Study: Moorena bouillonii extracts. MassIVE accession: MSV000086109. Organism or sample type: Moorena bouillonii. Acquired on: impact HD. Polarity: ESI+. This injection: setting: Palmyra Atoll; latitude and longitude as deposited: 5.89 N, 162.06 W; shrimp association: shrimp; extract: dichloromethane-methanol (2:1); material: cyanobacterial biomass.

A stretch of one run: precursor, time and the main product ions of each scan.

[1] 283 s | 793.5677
strong (>30%): 793.5687
weak (<5%): 223.1879 325.2288 363.2188 364.2267 365.2197 613.4218 615.4207

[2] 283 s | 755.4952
strong (>30%): 205.1774 325.2276
medium (5-30%): 121.0753 123.0899 141.1035 206.1804 215.1640 223.1891 233.1753 251.1863 326.2312 575.4303 576.4298 753.4783

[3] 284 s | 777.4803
strong (>30%): 777.4793
medium (5-30%): 309.2297 363.2207 509.2687
weak (<5%): 217.1812 223.1914 235.1893 291.1788 303.0595 310.2338 325.2280 365.2181 510.2731 511.2831

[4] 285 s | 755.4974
strong (>30%): 205.1769 325.2277
medium (5-30%): 109.0731 121.0735 135.0908 141.1024 215.1616 223.1883 233.1734 251.1847 326.2331 575.4260 576.4346 753.4777

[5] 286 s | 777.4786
strong (>30%): 777.4789
medium (5-30%): 309.2324 509.2713
weak (<5%): 95.0564 217.1781 235.1888 291.1804 303.0578 310.2400 363.2203 365.2234 510.2709 511.2808 775.4955

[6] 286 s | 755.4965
strong (>30%): 205.1774 325.2280
medium (5-30%): 121.0751 123.0894 206.1814 215.1617 223.1899 233.1744 307.2149 326.2313 369.2218 575.4296 576.4284 753.4741

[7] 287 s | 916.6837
strong (>30%): 104.0787 510.3886 639.2812 916.6848
medium (5-30%): 184.0545 511.3909 552.2698 579.2737 607.2492 640.2828 641.2788 885.5544 886.5696 898.6673

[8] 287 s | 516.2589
strong (>30%): 398.2746
medium (5-30%): 362.2969 399.2785 400.2744 480.2831 481.2856 482.2777
weak (<5%): 287.1516 363.3024 401.2761 444.3029 445.3134

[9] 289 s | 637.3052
strong (>30%): 393.0808 525.1758 581.2415 582.2438 637.3061
medium (5-30%): 147.0932 337.0150 394.0813 469.1139 526.1833 552.2717 583.2506
weak (<5%): 239.0321 338.0210

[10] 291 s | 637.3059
strong (>30%): 337.0151 393.0797 525.1772 581.2418 582.2451
medium (5-30%): 147.0937 239.0321 394.0829 469.1144 526.1811 583.2496 637.3062
weak (<5%): 338.0195 552.2731

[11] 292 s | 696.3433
strong (>30%): 581.2419 637.3049 659.2877
medium (5-30%): 393.0798 525.1761 582.2458 638.3091 660.2912
weak (<5%): 337.0136 526.1826 583.2487 639.3072 677.2951

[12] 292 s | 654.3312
strong (>30%): 581.2415 582.2444 637.3057
medium (5-30%): 337.0146 393.0809 469.1131 525.1777 526.1829 583.2468 638.3096 639.3107
weak (<5%): 147.0940 239.0314 394.0858

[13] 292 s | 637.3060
strong (>30%): 337.0144 393.0798 525.1779 581.2418 582.2457
medium (5-30%): 147.0937 394.0836 469.1132 526.1818 583.2477 637.3049
weak (<5%): 239.0314 295.0986 338.0181

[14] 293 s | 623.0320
strong (>30%): 477.9857 540.0040 623.0314
medium (5-30%): 331.9434 351.9516 393.9643 413.9711 415.9666 455.9831 475.9899 541.0082 558.0146
weak (<5%): 289.9316 457.9784

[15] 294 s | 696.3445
strong (>30%): 581.2411 637.3051 659.2885
medium (5-30%): 337.0146 393.0808 525.1774 582.2454 638.3091 660.2914
weak (<5%): 526.1816 583.2485 639.3116 677.2997

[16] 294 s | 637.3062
strong (>30%): 337.0145 393.0799 525.1782 581.2419 582.2450
medium (5-30%): 147.0936 239.0317 394.0833 469.1136 526.1818 583.2483 637.3057
weak (<5%): 295.0983 338.0175

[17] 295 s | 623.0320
strong (>30%): 477.9860 540.0041 623.0316
medium (5-30%): 289.9304 331.9439 351.9520 393.9642 413.9717 415.9665 455.9826 475.9899 541.0078 558.0156
weak (<5%): 457.9799

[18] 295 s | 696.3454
strong (>30%): 581.2419 637.3051 659.2889
medium (5-30%): 393.0803 525.1778 582.2460 638.3093 660.2917
weak (<5%): 337.0157 526.1816 583.2485 639.3131 677.2980

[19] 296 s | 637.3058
strong (>30%): 337.0147 393.0799 525.1773 581.2418 582.2447
medium (5-30%): 147.0937 239.0317 394.0826 469.1139 526.1807 583.2482 637.3049
weak (<5%): 295.0976 338.0188

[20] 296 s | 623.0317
strong (>30%): 477.9853 540.0040 623.0319
medium (5-30%): 289.9322 331.9443 351.9512 393.9636 413.9723 415.9657 455.9841 475.9901 541.0062 558.0156
weak (<5%): 457.9786

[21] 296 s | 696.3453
strong (>30%): 581.2415 637.3058 659.2881
medium (5-30%): 393.0811 525.1779 582.2448 638.3064 660.2923
weak (<5%): 311.2878 337.0145 469.1095 526.1881 583.2434 677.2988

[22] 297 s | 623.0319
strong (>30%): 540.0040 623.0317
medium (5-30%): 289.9315 331.9437 351.9505 393.9637 413.9705 415.9670 455.9827 475.9896 477.9850 541.0071 558.0151
weak (<5%): 457.9789

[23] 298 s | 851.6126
strong (>30%): 851.6091
weak (<5%): 781.5138 782.5059 817.4899 848.4940 849.5610

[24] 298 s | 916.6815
strong (>30%): 104.0782 184.0529 510.3880 639.2779 916.6830
medium (5-30%): 511.3927 528.4016 572.3484 579.2614 607.2495 640.2869 641.2911 885.5579 886.5688

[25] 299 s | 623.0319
strong (>30%): 540.0042 623.0315
medium (5-30%): 289.9316 331.9445 351.9507 393.9638 413.9707 415.9669 455.9833 457.9783 475.9893 477.9857 541.0066 558.0153

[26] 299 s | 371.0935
strong (>30%): 266.9861 268.9651 284.9974 285.9989
medium (5-30%): 73.0136 149.0236 167.0339 267.9823 281.0397 283.0163 286.9964 299.0517 300.0499 301.0476

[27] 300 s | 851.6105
strong (>30%): 851.6091
weak (<5%): 221.0992 309.2367 407.1691

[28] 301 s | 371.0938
strong (>30%): 266.9859 284.9974 299.0509
medium (5-30%): 73.0137 149.0220 167.0342 267.9859 268.9659 269.9651 283.0166 285.9977 286.9954 300.0514 303.0084

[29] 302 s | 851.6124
strong (>30%): 851.6109
weak (<5%): 559.1276 560.1320 781.5085 817.4869

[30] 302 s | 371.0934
strong (>30%): 266.9863 284.9975 299.0509
medium (5-30%): 73.0139 149.0221 167.0343 268.9663 281.0392 283.0194 285.9991 286.9956 300.0517 303.0092 355.0606

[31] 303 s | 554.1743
strong (>30%): 223.0476 225.0268 284.9977 299.0507 355.0612 356.0617
medium (5-30%): 224.0479 226.0276 266.9858 281.0384 285.9991 300.0501 357.0589 371.0938

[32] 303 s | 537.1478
strong (>30%): 223.0470 225.0271 284.9975 299.0504 355.0615 356.0626
medium (5-30%): 224.0481 266.9865 281.0388 285.9982 300.0512 357.0595 371.0939 535.2684

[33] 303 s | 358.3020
strong (>30%): 105.0414
medium (5-30%): 122.0704 285.9968 358.3021
weak (<5%): 69.0365 81.0382 103.0287 106.0436 232.1550 267.9831 268.9803 269.9648 284.9974 286.9926

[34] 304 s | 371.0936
strong (>30%): 266.9856 284.9977 299.0500
medium (5-30%): 73.0136 149.0222 167.0350 267.9870 268.9668 281.0391 283.0193 285.9977 286.9951 300.0513 303.0089

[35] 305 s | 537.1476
strong (>30%): 223.0470 225.0272 284.9975 299.0512 355.0615 356.0623
medium (5-30%): 73.0135 266.9860 281.0383 285.9977 300.0516 357.0598 371.0929 535.2687

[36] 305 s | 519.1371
strong (>30%): 149.0221 167.0343 281.0376 299.0500
medium (5-30%): 147.0417 225.0255 282.0402 300.0514 301.0479 326.9560 344.9676 345.9704 359.0165 415.0294

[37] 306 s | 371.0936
strong (>30%): 266.9855 284.9974 299.0502
medium (5-30%): 73.0135 91.0264 167.0349 267.9880 268.9668 281.0390 283.0186 285.9969 286.9945 300.0524 303.0064

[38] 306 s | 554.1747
strong (>30%): 223.0472 225.0269 284.9976 299.0505 355.0614 356.0620
medium (5-30%): 224.0483 226.0281 266.9852 281.0392 285.9974 300.0515 357.0599 371.0937

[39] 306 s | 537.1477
strong (>30%): 223.0473 225.0262 284.9975 299.0499 355.0609 356.0620 535.2670
medium (5-30%): 73.0133 266.9857 281.0384 285.9967 300.0522 357.0584 371.0931

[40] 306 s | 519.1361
strong (>30%): 149.0220 299.0496
medium (5-30%): 147.0409 167.0342 239.0793 281.0382 282.0401 283.0255 300.0504 301.0472 344.9676 345.9688 359.0182 415.0330

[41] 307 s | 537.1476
strong (>30%): 223.0468 225.0270 284.9974 299.0510 355.0617 356.0632 535.2682
medium (5-30%): 73.0134 266.9861 281.0393 285.9972 300.0513 357.0605 371.0934

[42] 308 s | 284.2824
strong (>30%): 284.2829
medium (5-30%): 88.0445 102.0626
weak (<5%): 93.0384 107.0561 123.0531 172.1493

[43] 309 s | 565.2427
strong (>30%): 565.2440
medium (5-30%): 452.2195 492.2086 493.2555 503.2411 504.2459 521.2509 522.2609 537.2474 562.1280 563.1313 563.3914
weak (<5%): 285.2315 420.2264

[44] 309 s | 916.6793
strong (>30%): 104.0787 184.0539 510.3888 579.2597 639.2806 640.2841 885.5598 886.5571 916.6812
medium (5-30%): 503.2429 511.3885 552.2710 580.2621 607.2496

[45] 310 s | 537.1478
strong (>30%): 223.0479 225.0272 284.9961 299.0513 355.0639 356.0601 535.2682
medium (5-30%): 73.0133 266.9867 281.0415 285.9989 357.0619 371.0937 435.2505

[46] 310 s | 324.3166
strong (>30%): 324.3154
medium (5-30%): 71.0527 81.0378 83.0535 88.0801 121.0746 156.1162 170.1327 184.1504 198.1673 254.2358 268.2517 282.3006 284.2805

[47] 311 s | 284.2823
strong (>30%): 284.2822
medium (5-30%): 88.0451 102.0616
weak (<5%): 97.0721 100.0449 111.0537 116.0806 121.0750

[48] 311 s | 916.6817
strong (>30%): 104.0781 510.3890 639.2839 885.5566 886.5625 916.6804
medium (5-30%): 184.0546 511.3944 552.2709 579.2570 580.2662 607.2543 640.2827 898.6736

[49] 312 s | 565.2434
strong (>30%): 565.2415
medium (5-30%): 285.2282 492.2124 493.2166 493.2561 503.2418 504.2410 521.2505 522.2568 537.2465 562.1255 563.1268 563.4244
weak (<5%): 219.1602

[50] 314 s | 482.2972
strong (>30%): 364.3124
medium (5-30%): 365.3174 400.2910 401.2947 402.2878 446.3177
weak (<5%): 366.3177 447.3213

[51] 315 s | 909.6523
strong (>30%): 909.6528
weak (<5%): 196.8472 381.2862 446.3226 851.5573

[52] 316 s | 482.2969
strong (>30%): 364.3138
medium (5-30%): 365.3164 400.2920 402.2905 446.3188
weak (<5%): 366.3192 401.2936 447.3200

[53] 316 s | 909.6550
strong (>30%): 909.6523
weak (<5%): 381.2921 437.1928 906.5694

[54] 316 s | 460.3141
strong (>30%): 364.3131 365.3175 392.3088
medium (5-30%): 102.0614 109.0730 162.0911 393.3101 400.2912 402.2896 425.3421 428.2847 460.3125
weak (<5%): 401.2965 430.2804

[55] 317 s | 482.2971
strong (>30%): 364.3134
medium (5-30%): 365.3154 446.3192
weak (<5%): 366.3228 400.2885 447.3203

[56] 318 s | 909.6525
strong (>30%): 909.6511
weak (<5%): 293.1984 851.5539 907.6148

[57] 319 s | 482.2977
strong (>30%): 364.3142
medium (5-30%): 365.3171 446.3149
weak (<5%): 131.0629 140.0464 447.3256 479.3235 480.3277

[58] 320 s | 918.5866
strong (>30%): 104.0779 510.3868 579.2560 580.2598 639.2810 640.2854 885.5532 886.5629 916.6784 918.5852
medium (5-30%): 565.2481 607.2495 608.2592 799.5568

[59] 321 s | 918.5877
strong (>30%): 104.0787 510.3878 579.2564 639.2809 640.2832 885.5556 886.5585 916.6813 918.5839
medium (5-30%): 184.0532 552.2703 580.2610 607.2507 799.5549

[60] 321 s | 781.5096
strong (>30%): 779.4943 781.5096
medium (5-30%): 313.2662 497.3094 498.3042
weak (<5%): 307.1782 511.2796 525.2629 778.4659

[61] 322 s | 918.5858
strong (>30%): 104.0780 510.3880 579.2583 607.2548 639.2858 640.2871 885.5577 916.6824 918.5880
medium (5-30%): 184.0529 551.2654 552.2733 580.2614 886.5596

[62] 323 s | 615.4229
strong (>30%): 291.1799 615.4235
medium (5-30%): 223.1884 347.2129 348.2118 540.0067
weak (<5%): 142.1046 217.1727 283.2521 292.1802 311.2150 558.0120 559.1266 613.4362

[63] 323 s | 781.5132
strong (>30%): 779.4969 781.5075
medium (5-30%): 123.0155 325.2327 497.3040
weak (<5%): 165.1090 205.0335 265.0830 359.0277 511.2767 778.5770

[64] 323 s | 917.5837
strong (>30%): 104.0783 510.3913 579.2582 580.2609 607.2537 639.2808 640.2828 885.5588 886.5588 917.5800
medium (5-30%): 184.0533 511.3968 551.2595 552.2687

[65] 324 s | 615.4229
strong (>30%): 615.4226
medium (5-30%): 223.1914 291.1816 292.1871 347.2105 348.2132
weak (<5%): 121.0746 155.0863 199.1264 325.2236 539.9963 613.4014

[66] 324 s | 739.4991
strong (>30%): 739.4998
medium (5-30%): 469.2720 737.4850
weak (<5%): 247.1529 249.1317 285.2278 309.2325 313.2605 325.2290 470.2804 597.4033 737.3906

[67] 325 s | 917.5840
strong (>30%): 104.0776 510.3878 579.2592 580.2656 639.2825 640.2857 885.5594 917.5832
medium (5-30%): 184.0533 552.2701 565.2458 607.2526 608.2560 886.5584

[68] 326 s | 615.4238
strong (>30%): 615.4232
medium (5-30%): 291.1821 292.1855 347.2133
weak (<5%): 97.0364 125.0702 255.2194 348.2166 349.2206 475.9841 500.3344 540.0057 559.1307 560.1398

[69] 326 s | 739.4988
strong (>30%): 739.4990
medium (5-30%): 469.2731 737.4821
weak (<5%): 149.8370 309.2321 311.2394 313.2650 447.2896 464.3067 470.2831 511.2834

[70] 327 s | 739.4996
strong (>30%): 739.4980
medium (5-30%): 469.2714 470.2758 737.4824
weak (<5%): 203.0384 233.1691 285.2289 309.2317 313.2644 325.2268 511.2835 559.4318 737.5775

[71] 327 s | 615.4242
strong (>30%): 615.4221
medium (5-30%): 291.1810 347.2097 540.0022 558.0146
weak (<5%): 251.1097 292.1866 348.2159 613.3976

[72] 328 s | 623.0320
strong (>30%): 477.9857 540.0044 623.0319
medium (5-30%): 289.9321 331.9446 351.9517 393.9639 413.9713 415.9667 455.9835 457.9794 475.9903 541.0054 558.0155

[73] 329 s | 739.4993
strong (>30%): 737.4818 739.4984
medium (5-30%): 469.2720 470.2782 511.2837
weak (<5%): 123.0901 285.2278 309.2321 313.2654 447.2977 560.4327 736.5579 737.5692

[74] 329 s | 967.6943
strong (>30%): 967.6976
weak (<5%): 739.4824 852.4564

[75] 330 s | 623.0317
strong (>30%): 477.9859 540.0038 623.0317
medium (5-30%): 289.9308 331.9447 351.9514 393.9637 413.9704 415.9666 455.9829 457.9787 475.9887 541.0073 558.0151

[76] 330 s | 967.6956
strong (>30%): 967.6958
weak (<5%): 964.5953 965.5861

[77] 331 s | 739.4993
strong (>30%): 737.4827 739.4982
medium (5-30%): 469.2717 470.2768 511.2898
weak (<5%): 109.0749 121.0737 285.2319 291.1784 293.2006 309.2328 313.2585 325.2210 509.2735

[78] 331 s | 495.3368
strong (>30%): 495.3374
medium (5-30%): 168.0477 381.2948
weak (<5%): 251.1100 323.1459 379.1617 493.2834 493.3860

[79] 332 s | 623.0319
strong (>30%): 477.9857 540.0042 623.0317
medium (5-30%): 289.9313 331.9441 351.9505 393.9640 413.9708 415.9663 455.9833 457.9801 475.9896 541.0063 558.0157

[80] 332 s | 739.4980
strong (>30%): 737.4835 739.4987
medium (5-30%): 469.2729 470.2790 511.2865
weak (<5%): 243.0741 285.2289 291.1796 309.2302 313.2606 325.2247 509.2750 510.2707 512.2914

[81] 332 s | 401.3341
strong (>30%): 175.0926 383.3232 401.3359
medium (5-30%): 95.0545 107.0576 109.0733 123.0925 135.0926 147.0923 149.0730 157.0777 159.0952 253.1816 365.3141

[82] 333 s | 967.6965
strong (>30%): 967.6932
weak (<5%): 739.4936 782.4966 851.4539 852.4668 907.5918 964.6051 965.5654

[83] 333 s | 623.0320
strong (>30%): 477.9859 540.0040 623.0317
medium (5-30%): 331.9449 351.9511 393.9637 413.9706 415.9669 455.9821 475.9898 541.0061 558.0149
weak (<5%): 289.9320 353.9469

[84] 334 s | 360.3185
strong (>30%): 105.0412
medium (5-30%): 103.0257 106.0450 122.0686 256.2485 360.3158
weak (<5%): 95.0552 97.0720

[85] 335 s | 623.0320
strong (>30%): 477.9858 540.0037 623.0320
medium (5-30%): 289.9319 331.9445 351.9517 393.9641 413.9705 415.9669 455.9826 457.9776 475.9897 541.0053 558.0153

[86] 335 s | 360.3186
strong (>30%): 105.0413
medium (5-30%): 106.0458 122.0714 256.2505 360.3155
weak (<5%): 95.0546 103.0259

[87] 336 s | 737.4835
strong (>30%): 737.4832
medium (5-30%): 285.2303 469.2730 470.2774
weak (<5%): 205.1408 211.1874 286.2358 291.1827 309.2295 313.2589 509.2660 511.2891 512.2844 575.4257

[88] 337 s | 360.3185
strong (>30%): 105.0414 360.3172
medium (5-30%): 106.0447 122.0694
weak (<5%): 95.0566 103.0280 123.0894 148.9996 256.2490

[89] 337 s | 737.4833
strong (>30%): 737.4846
medium (5-30%): 285.2294 469.2736 470.2801
weak (<5%): 205.1422 247.1537 291.1821 313.2621 509.2678 510.2695 511.2871 512.2916 519.4383 735.4637

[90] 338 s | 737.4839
strong (>30%): 737.4833
medium (5-30%): 469.2729
weak (<5%): 205.1413 211.1889 247.1595 285.2309 286.2327 291.1816 309.2321 447.2940 470.2760 509.2705 510.2730 511.2848

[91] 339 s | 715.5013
strong (>30%): 223.1885 285.2304 535.4330
medium (5-30%): 141.1028 224.1926 251.1853 286.2346 325.2271 326.2327 536.4369
weak (<5%): 127.0846 155.1203 205.1782 211.1906
